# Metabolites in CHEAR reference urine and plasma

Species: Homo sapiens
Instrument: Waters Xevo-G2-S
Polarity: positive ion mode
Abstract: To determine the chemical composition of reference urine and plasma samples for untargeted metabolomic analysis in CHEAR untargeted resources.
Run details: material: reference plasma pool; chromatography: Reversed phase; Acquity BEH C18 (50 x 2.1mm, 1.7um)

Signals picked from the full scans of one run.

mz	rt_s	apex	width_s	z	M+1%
322.890	164	4.5e2	10	-	-
390.077	164	4.0e2	17	-	-
96.962	164	2.4e2	41	-	-
399.036	165	4.0e2	11	-	-
298.860	165	3.2e2	9	-	-
569.076	166	8.0e2	25	-	-
341.959	166	3.7e2	10	-	-
227.944	166	1.7e2	16	-	-
327.981	167	7.4e2	25	-	-
239.042	167	4.7e2	27	-	-
188.105	167	4.6e2	9	-	-
177.968	168	5.1e2	13	-	-
168.081	168	4.1e2	37	-	-
292.026	168	3.3e2	7	-	-
140.995	169	4.4e2	15	-	-
399.029	169	3.8e2	13	-	-
541.080	169	3.1e2	18	-	-
352.985	169	2.7e2	7	-	-
275.889	169	2.2e2	8	-	-
195.037	170	6.4e2	5	-	-
236.939	170	5.5e2	32	-	-
144.175	170	5.0e2	5	-	-
336.019	170	4.2e2	34	-	-
224.130	170	3.5e2	9	-	-
168.085	170	3.3e2	10	-	-
418.974	170	3.0e2	13	-	-
351.990	171	5.5e2	21	-	-
188.109	171	3.5e2	6	-	-
294.864	171	3.5e2	10	-	-
278.895	171	2.9e2	9	-	-
411.015	171	2.7e2	9	-	-
1177.499	171	2.6e2	10	-	-
258.886	171	1.9e2	12	-	-
251.064	172	7.9e2	7	-	-
280.099	172	7.0e2	20	-	-
195.122	172	4.8e2	51	-	-
173.084	172	4.1e2	16	-	-
177.966	172	4.0e2	8	-	-
397.186	172	3.9e2	16	-	-
255.945	172	3.4e2	8	-	-
432.282	172	3.3e2	13	-	-
266.941	172	3.3e2	13	-	-
183.988	172	2.6e2	8	-	-
169.087	172	2.2e2	9	-	-
604.089	173	4.2e2	12	-	-
622.052	173	4.0e2	10	-	-
176.950	173	3.9e2	7	-	-
190.988	173	3.0e2	7	-	-
434.894	173	2.4e2	5	-	-
313.010	173	2.4e2	9	-	-
345.964	173	2.0e2	9	-	-
180.992	173	1.7e2	9	-	-
574.054	174	3.7e2	50	-	-
858.093	174	3.6e2	8	-	-
96.961	174	3.5e2	16	-	-
601.023	174	3.4e2	26	-	-
673.958	174	3.3e2	16	-	-
312.861	174	3.2e2	9	-	-
140.068	174	3.1e2	17	-	-
170.118	174	3.0e2	5	-	-
214.179	174	2.9e2	9	-	-
501.911	174	2.7e2	15	-	-
293.863	174	2.5e2	10	-	-
346.011	174	2.2e2	6	-	-
152.108	175	1.7e3	6	-	-
580.267	175	1.1e3	17	-	-
280.095	175	8.3e2	17	-	-
594.226	175	8.3e2	23	-	-
1135.543	175	8.3e2	9	-	-
575.251	175	6.1e2	30	-	-
343.963	175	5.8e2	15	-	-
1155.508	175	4.8e2	14	-	-
186.539	175	4.7e2	7	-	-
556.040	175	4.5e2	13	1	48
392.038	175	4.2e2	41	-	-
236.038	175	3.4e2	16	-	-
1150.500	175	3.4e2	10	-	-
128.062	175	3.3e2	22	-	-
176.974	175	1.8e2	8	-	-
143.997	176	8.9e2	73	-	-
598.075	176	4.3e2	26	-	-
399.034	176	4.0e2	8	-	-
188.130	176	3.3e2	14	-	-
622.062	176	3.0e2	7	-	-
184.036	176	2.9e2	14	-	-
186.982	178	6.0e2	5	-	-
391.080	178	5.8e2	10	-	-
304.892	178	4.8e2	19	-	-
411.018	178	3.0e2	25	-	-
624.050	178	2.7e2	18	-	-
436.965	178	2.0e2	6	-	-
167.118	179	5.5e2	9	-	-
293.852	179	5.0e2	17	-	-
597.077	179	4.6e2	10	-	-
168.016	179	4.2e2	7	-	-
255.070	179	3.7e2	9	-	-
327.974	179	3.4e2	8	-	-
400.991	179	3.3e2	9	-	-
191.961	179	2.6e2	31	-	-
280.889	179	2.5e2	11	-	-
